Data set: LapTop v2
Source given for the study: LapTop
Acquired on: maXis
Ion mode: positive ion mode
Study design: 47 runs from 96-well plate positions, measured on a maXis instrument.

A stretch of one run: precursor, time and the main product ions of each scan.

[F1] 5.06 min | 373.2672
91.057 5
95.081 11
119.092 6
131.144 5
133.101 5
140.872 4
151.038 4
161.062 5
172.108 5
181.110 5
197.091 5
198.047 6
202.049 4
211.209 10
250.093 4
253.111 6
264.894 5
268.263 100
269.263 36
270.270 6
284.203 4
313.202 5

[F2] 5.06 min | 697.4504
107.088 61
129.071 47
129.089 41
147.118 58
155.141 48
167.106 46
181.057 41
235.101 45
267.124 50
283.085 51
351.733 55
416.238 48
454.231 50
459.240 45
491.312 44
509.321 100
510.324 50
679.421 55
694.364 50
694.426 42
695.398 92
695.406 72

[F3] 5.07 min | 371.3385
76.879 5
91.053 5
95.086 5
109.098 5
123.120 5
165.049 5
166.029 5
171.104 5
171.172 4
172.079 6
175.118 5
177.082 4
186.084 4
212.231 5
219.170 5
224.132 5
241.772 5
259.174 5
268.264 100
269.267 20
274.218 5
293.105 5

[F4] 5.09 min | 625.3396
97.100 6
107.084 6
123.076 5
125.095 15
126.101 5
171.102 10
187.111 5
189.115 6
205.086 5
211.095 39
212.096 7
227.128 23
228.133 5
415.234 17
416.233 7
419.246 6
437.213 100
438.219 27
439.216 6
622.320 5
623.306 11
623.375 6

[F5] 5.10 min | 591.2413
121.063 12
129.069 11
132.059 11
137.060 100
143.087 11
149.059 15
151.074 26
157.062 18
159.082 13
161.057 12
163.075 16
171.080 22
174.067 11
175.075 36
189.091 38
191.106 12
201.056 17
203.110 15
205.048 53
247.061 29
273.192 11
327.148 11

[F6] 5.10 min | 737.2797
123.078 100
131.083 52
151.076 50
161.095 58
171.120 58
177.057 65
184.071 54
199.035 59
217.045 52
350.201 59
365.203 56
395.217 50
397.217 66
419.201 50
477.297 51
479.288 50
532.289 49
543.200 73
734.470 63
735.394 76
735.424 93
735.432 64

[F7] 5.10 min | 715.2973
117.033 15
137.060 12
145.029 59
146.032 7
149.060 9
177.055 100
178.058 12
189.090 5
203.105 5
205.049 4

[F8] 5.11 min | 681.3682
125.096 58
149.134 37
167.107 33
171.105 29
173.092 31
177.053 34
184.074 58
195.102 36
203.105 27
227.055 41
227.125 71
247.129 31
251.133 31
267.118 100
437.213 51
493.239 67
495.264 41
521.296 27
641.298 34
678.345 31
679.349 32
679.388 90

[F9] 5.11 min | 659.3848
107.086 18
125.095 39
139.115 22
145.099 16
147.114 15
153.091 24
171.099 28
179.105 16
185.113 15
227.126 100
228.132 30
245.141 15
261.040 22
379.213 28
415.233 17
435.272 18
453.244 19
454.249 16
471.258 42
641.351 18
656.386 15
659.389 41

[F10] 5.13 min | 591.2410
109.101 22
119.081 31
137.061 52
160.052 26
163.076 26
163.107 24
175.074 23
189.091 50
195.100 25
201.056 27
203.105 31
205.049 100
206.049 38
275.120 23
291.156 21
293.220 37
295.135 21
333.206 25
407.199 23
575.325 25
588.359 21
589.335 56

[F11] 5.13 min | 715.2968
117.032 16
121.103 5
137.060 13
145.028 71
149.059 12
163.047 5
163.075 5
177.055 100
178.059 8
184.075 5
191.103 8
203.104 8
205.053 11
227.129 9
237.101 5
327.152 7
397.227 5
433.255 5
453.246 5
473.242 10
503.272 6
713.414 6

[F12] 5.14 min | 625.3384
97.102 8
107.049 9
125.096 24
171.102 25
193.079 9
211.094 29
221.144 7
227.128 10
246.155 7
249.112 10
397.219 10
415.231 17
416.233 7
417.235 7
423.202 8
437.213 100
438.217 32
439.220 14
451.226 10
455.225 8
622.392 7
623.330 15
